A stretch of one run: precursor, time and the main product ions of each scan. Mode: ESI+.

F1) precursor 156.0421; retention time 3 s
# Mass	RelativeIntensity (%)
72.9378	24.41
74.0972	14.42
90.9482	8.40
108.9587	3.04
113.9640	40.26
114.9676	1.91
115.9639	3.06
127.0676	2.17
130.0627	13.18
131.9744	28.49
132.9592	2.90
156.0422	100.00

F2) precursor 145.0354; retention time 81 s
# Mass	RelativeIntensity (%)
72.0816	3.11
84.9603	10.73
97.0081	8.36
122.0196	100.00

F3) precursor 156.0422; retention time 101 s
# Mass	RelativeIntensity (%)
52.0362	3.79
68.0336	4.43
72.9379	33.47
74.0972	16.43
90.9483	18.19
113.9641	63.57
115.9647	4.95
130.0632	10.65
131.9744	34.84
156.0423	100.00

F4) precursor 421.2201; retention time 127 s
# Mass	RelativeIntensity (%)
86.0971	12.41
106.0644	3.59
256.8454	3.79
382.3829	4.24
403.2090	11.43
408.3718	3.89
421.2199	100.00

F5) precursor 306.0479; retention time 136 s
# Mass	RelativeIntensity (%)
50.9837	5.03
70.0660	5.69
72.0815	13.33
79.9937	5.32
86.0970	16.22
115.8389	5.95
120.0807	5.52
258.0452	9.19
291.0244	16.00
306.0475	100.00

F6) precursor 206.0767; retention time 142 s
# Mass	RelativeIntensity (%)
54.9831	4.76
57.0706	5.53
70.0516	5.15
85.0653	13.94
120.0812	15.12
126.0174	6.37
175.0873	6.04
178.0498	11.56
183.0610	6.32
188.0662	12.30
201.0243	5.94
206.0769	100.00

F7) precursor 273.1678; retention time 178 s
# Mass	RelativeIntensity (%)
70.0660	5.76
81.0707	4.90
91.0548	9.82
121.1016	8.42
140.1071	12.43
147.1168	5.28
159.1163	5.23
164.9999	13.87
173.1326	5.12
187.1487	5.65
206.1848	4.90
255.2112	16.49
273.1666	100.00

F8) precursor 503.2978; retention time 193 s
# Mass	RelativeIntensity (%)
70.0658	7.17
72.0814	6.35
84.8857	4.61
86.0972	21.19
173.1296	6.01
249.0482	4.91
503.2990	100.00

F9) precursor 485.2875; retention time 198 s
# Mass	RelativeIntensity (%)
56.9725	3.51
63.9223	3.47
70.0658	9.34
75.0776	3.94
86.0971	10.38
186.8878	4.28
186.9048	4.98
194.7850	4.54
305.1186	5.13
485.2881	100.00

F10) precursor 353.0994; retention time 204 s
# Mass	RelativeIntensity (%)
81.0701	4.92
84.0812	4.86
86.0971	6.82
156.8389	5.58
165.9883	4.61
215.8556	5.58
216.2236	6.07
233.8141	5.25
353.0993	100.00

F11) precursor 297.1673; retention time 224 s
# Mass	RelativeIntensity (%)
81.0708	9.19
107.0863	7.72
119.0863	6.48
131.0860	7.71
157.1015	8.50
159.1164	7.25
173.0961	7.46
185.1327	10.38
187.1111	7.31
227.1427	7.47
279.2105	14.55
297.1652	100.00

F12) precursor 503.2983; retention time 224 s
# Mass	RelativeIntensity (%)
121.0313	4.15
272.1262	4.91
334.9596	4.54
408.1743	3.85
474.1288	4.28
485.2885	6.32
503.2946	100.00

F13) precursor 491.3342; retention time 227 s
# Mass	RelativeIntensity (%)
69.0706	6.67
94.0069	6.72
95.0864	7.16
107.0862	10.08
109.1018	12.61
391.2288	9.63
429.1567	8.04
469.7865	7.29
491.3381	100.00

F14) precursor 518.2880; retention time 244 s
# Mass	RelativeIntensity (%)
103.0539	5.96
341.0610	6.29
412.4080	6.45
440.3664	7.01
454.2920	29.86
499.3012	10.68
518.2902	100.00

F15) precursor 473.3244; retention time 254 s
# Mass	RelativeIntensity (%)
76.9393	4.73
81.0706	7.07
85.0656	5.41
93.0703	6.02
95.0859	9.65
107.0864	7.23
137.0605	6.88
138.0167	4.82
145.1017	6.76
161.0960	7.11
180.1025	7.84
269.7586	7.35
446.5316	5.91
473.3295	100.00

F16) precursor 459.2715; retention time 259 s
# Mass	RelativeIntensity (%)
55.0551	7.46
67.0550	6.37
69.0706	6.38
70.0662	5.98
70.9063	4.94
81.0707	15.25
81.8972	6.46
89.8659	5.34
95.0863	12.16
105.0706	6.48
107.0865	8.04
109.1013	7.05
119.0861	12.59
121.1012	9.96
131.0862	7.39
133.1017	9.76
159.1175	9.24
171.1164	6.86
189.1631	6.92
459.2671	100.00

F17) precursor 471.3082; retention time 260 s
# Mass	RelativeIntensity (%)
55.0551	42.10
78.0052	41.57
81.0706	60.80
95.0861	100.00
105.0705	75.09
107.0860	48.38
109.1014	90.82
119.0861	59.44
121.1016	61.85
123.1175	44.09
125.0955	61.29
133.1011	92.02
134.9499	42.40
145.1019	64.00
147.1163	59.93
149.1317	51.17
157.1009	67.91
159.1170	72.87
197.2028	47.89
233.1436	45.86
242.0057	45.82
243.2068	54.18
269.1878	82.92
417.2372	68.25
429.2647	53.27
431.2776	80.29
453.2558	94.81

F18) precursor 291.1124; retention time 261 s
# Mass	RelativeIntensity (%)
289.0973	100.00
291.1130	76.17

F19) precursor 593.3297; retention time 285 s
# Mass	RelativeIntensity (%)
52.9021	4.89
57.9455	5.28
124.0766	9.45
130.9321	6.04
140.0683	11.72
180.1021	100.00
181.1056	6.87
182.9141	5.66
238.9101	6.57
301.1550	69.78
303.1710	36.08
304.1742	6.92
343.1659	6.65
344.1725	13.87

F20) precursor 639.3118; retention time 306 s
# Mass	RelativeIntensity (%)
210.0503	3.12
211.0579	4.71
212.0661	23.35
224.0660	100.00
225.0696	4.60
313.1530	11.29
315.1680	8.02
335.1343	69.04
336.1380	5.82
337.1499	23.57
347.1341	19.81
349.1504	3.42
639.3077	3.51

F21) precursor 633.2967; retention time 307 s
# Mass	RelativeIntensity (%)
224.0598	13.77
240.0547	8.83
242.0681	4.10
254.0699	8.05
329.1185	22.17
331.1359	8.72
341.1246	9.31
343.1376	4.91
347.1283	100.00
348.1308	11.00
349.1432	52.54
350.1464	3.96
359.1295	8.01
365.1383	27.03
367.1555	22.35
370.1420	3.97
370.4427	4.04
379.2600	3.45
383.1290	4.64
385.1402	4.67
437.2634	6.46
454.2009	11.83
495.2764	3.63
508.2127	11.41
509.2144	4.87
510.2272	6.35
607.8301	3.35
633.2974	6.20

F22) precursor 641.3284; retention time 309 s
# Mass	RelativeIntensity (%)
212.0660	31.98
224.0659	100.00
225.0688	7.81
315.1681	15.37
335.1335	5.43
336.1374	5.00
337.1499	59.33
338.1522	3.80
349.1505	11.38

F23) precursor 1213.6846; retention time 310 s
# Mass	RelativeIntensity (%)
91.9081	3.82
146.0579	3.45
148.0736	13.42
202.0840	100.00
203.0868	5.39
313.1523	56.45
314.1561	7.78
315.1680	62.84
316.1715	8.25
325.1527	25.44
326.1575	3.05
327.1681	12.78
397.0947	3.29
538.3945	3.03
617.3332	5.70
619.3491	4.90
630.7384	3.38
720.1132	3.08
931.1093	3.03
937.5793	3.36

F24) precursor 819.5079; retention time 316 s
# Mass	RelativeIntensity (%)
331.3227	5.94
341.6939	5.90
426.3093	6.82
429.2327	21.06
447.2422	100.00
465.2505	13.26
470.2556	6.87
678.7425	7.35

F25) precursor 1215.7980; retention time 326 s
# Mass	RelativeIntensity (%)
52.9199	5.25
91.9018	13.49
150.9746	6.42
204.2383	6.88
435.2484	100.00
436.2496	10.66
638.8494	8.22
884.6076	9.11

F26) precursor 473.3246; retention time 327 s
# Mass	RelativeIntensity (%)
52.0273	4.57
52.8970	4.52
80.9489	7.79
81.0706	6.21
82.9457	12.06
103.8830	5.16
105.0701	7.25
109.1020	6.02
165.0911	11.94
210.9294	6.16
334.7628	5.96
435.2494	17.35
436.2502	6.48
473.3236	100.00

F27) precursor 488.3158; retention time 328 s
# Mass	RelativeIntensity (%)
465.2548	11.32
488.3163	100.00

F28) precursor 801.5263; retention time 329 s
# Mass	RelativeIntensity (%)
411.2506	100.00
412.2540	26.00
413.2659	92.24
414.2694	10.38

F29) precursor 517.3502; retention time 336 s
# Mass	RelativeIntensity (%)
226.2620	5.23
329.2075	5.10
499.3369	12.02
517.3461	100.00

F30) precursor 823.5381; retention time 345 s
# Mass	RelativeIntensity (%)
395.2278	5.18
413.2358	37.96
414.2403	3.69
431.2473	61.52
432.2499	6.90
449.2574	100.00
450.2614	12.39
467.2678	21.29
472.2725	3.67

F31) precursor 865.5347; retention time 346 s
# Mass	RelativeIntensity (%)
80.9485	100.00
82.9455	12.55
437.2638	15.34
473.2398	32.81
473.3224	7.35
474.2439	6.65

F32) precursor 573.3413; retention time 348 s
# Mass	RelativeIntensity (%)
127.9866	3.59
146.0580	14.73
148.0734	16.58
184.0741	4.41
202.0840	100.00
281.1632	6.24
315.1679	56.74
316.1722	5.54
327.1687	30.98
445.0835	3.65
547.3054	3.98
573.3395	6.13

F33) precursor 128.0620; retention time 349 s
# Mass	RelativeIntensity (%)
81.0704	8.15
82.0657	3.49
83.0861	4.61
85.0075	3.24
85.0656	11.93
86.9564	4.31
100.1127	3.26
128.0623	100.00

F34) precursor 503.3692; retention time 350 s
# Mass	RelativeIntensity (%)
96.0532	4.93
117.0576	4.80
144.8772	5.07
182.8280	5.04
193.8772	4.96
240.1945	5.35
348.7630	5.44
355.1547	7.54
435.2480	7.35
503.3730	100.00

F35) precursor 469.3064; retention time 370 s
# Mass	RelativeIntensity (%)
140.9289	6.40
335.2659	9.83
361.2844	13.22
405.2589	8.52
405.3093	100.00
406.3123	10.29
469.3061	84.38

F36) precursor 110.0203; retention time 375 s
# Mass	RelativeIntensity (%)
67.0550	9.30
67.9356	3.99
68.9435	4.66
72.9380	3.13
81.0705	4.03
86.0069	3.61
87.0046	100.00
88.0048	10.94
90.9483	3.38
96.0098	15.82
97.0100	10.39

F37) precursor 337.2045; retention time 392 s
# Mass	RelativeIntensity (%)
52.9901	5.57
71.9449	4.83
105.0337	6.69
177.0078	6.83
243.0909	19.76
261.1009	16.75
319.1928	29.52
322.7840	6.57
337.2050	100.00

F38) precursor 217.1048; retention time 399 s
# Mass	RelativeIntensity (%)
80.9487	13.32
135.1163	7.19
157.0266	10.11
217.1047	100.00

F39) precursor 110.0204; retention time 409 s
# Mass	RelativeIntensity (%)
67.0550	8.53
68.9435	3.13
72.9380	3.80
87.0047	100.00
88.0049	14.75
96.0099	18.14
97.0101	9.50

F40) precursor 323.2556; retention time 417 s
# Mass	RelativeIntensity (%)
62.0609	21.19
137.0573	5.32
193.9747	5.40
323.2555	100.00

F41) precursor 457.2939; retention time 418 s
# Mass	RelativeIntensity (%)
51.0323	3.16
95.0861	6.95
115.0368	12.30
121.1015	11.18
123.1173	5.43
221.1532	5.05
244.1979	4.66
400.9791	4.64
457.2898	100.00

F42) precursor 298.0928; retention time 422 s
# Mass	RelativeIntensity (%)
230.0521	2.31
268.0464	17.59
283.0699	27.27
291.9827	2.67
298.0931	100.00

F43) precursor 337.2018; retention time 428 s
# Mass	RelativeIntensity (%)
50.6856	12.24
52.7684	11.22
57.5307	14.64
61.2998	14.26
92.4791	15.78
96.9082	16.27
270.4464	14.12
337.2041	100.00

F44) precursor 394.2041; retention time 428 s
# Mass	RelativeIntensity (%)
67.0319	4.97
236.0441	7.14
263.9669	7.31
351.1628	8.70
353.1775	25.56
369.1756	9.75
371.1880	100.00
372.1903	11.02

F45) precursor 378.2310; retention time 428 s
# Mass	RelativeIntensity (%)
51.8972	3.95
58.9095	4.29
337.2040	40.62
355.2155	100.00
356.2173	8.81
373.2276	17.22

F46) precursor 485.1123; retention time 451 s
# Mass	RelativeIntensity (%)
86.9014	3.91
100.9007	5.00
408.9175	4.72
485.1129	100.00

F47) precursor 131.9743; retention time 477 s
# Mass	RelativeIntensity (%)
62.9299	12.98
72.9379	7.32
86.0971	15.88
87.0047	3.57
88.0048	100.00
89.0025	36.96
90.9038	30.37
91.0293	3.81
97.0100	98.44
98.0078	50.54
106.0152	13.48
111.0206	5.99
112.0184	4.21
113.9639	4.72
115.9644	24.65
116.9725	5.63
117.9601	14.67
121.9665	13.48
131.9743	4.61

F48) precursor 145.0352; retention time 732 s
# Mass	RelativeIntensity (%)
84.9603	13.10
97.0081	8.11
102.9707	4.11
121.9664	11.55
122.0195	100.00
145.0354	4.23

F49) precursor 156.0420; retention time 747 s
# Mass	RelativeIntensity (%)
72.9379	67.87
73.9382	4.43
74.0971	16.10
90.9482	31.13
108.9588	7.92
113.9641	100.00
114.9654	8.59
115.9648	9.30
130.0633	12.59
131.9745	65.28
132.9588	3.52
132.9763	8.07
133.9749	4.57
156.0422	93.41

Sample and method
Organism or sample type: Rattus norvegicus
Instrument: Q Exactive
Preparation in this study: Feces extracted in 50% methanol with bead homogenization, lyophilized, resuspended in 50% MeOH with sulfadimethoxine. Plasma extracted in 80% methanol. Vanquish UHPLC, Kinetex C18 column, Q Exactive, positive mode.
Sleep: ad libitum
Material: feces
Treatment: control diet
Time: time point 4
Extract: methanol-water methanol-water (1:1)
Latitude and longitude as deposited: 42.06 N, 87.67 W
Strain: Sprague Dawley
Method: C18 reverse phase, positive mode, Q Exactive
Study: ONR Primary - Stool and Plasma
MassIVE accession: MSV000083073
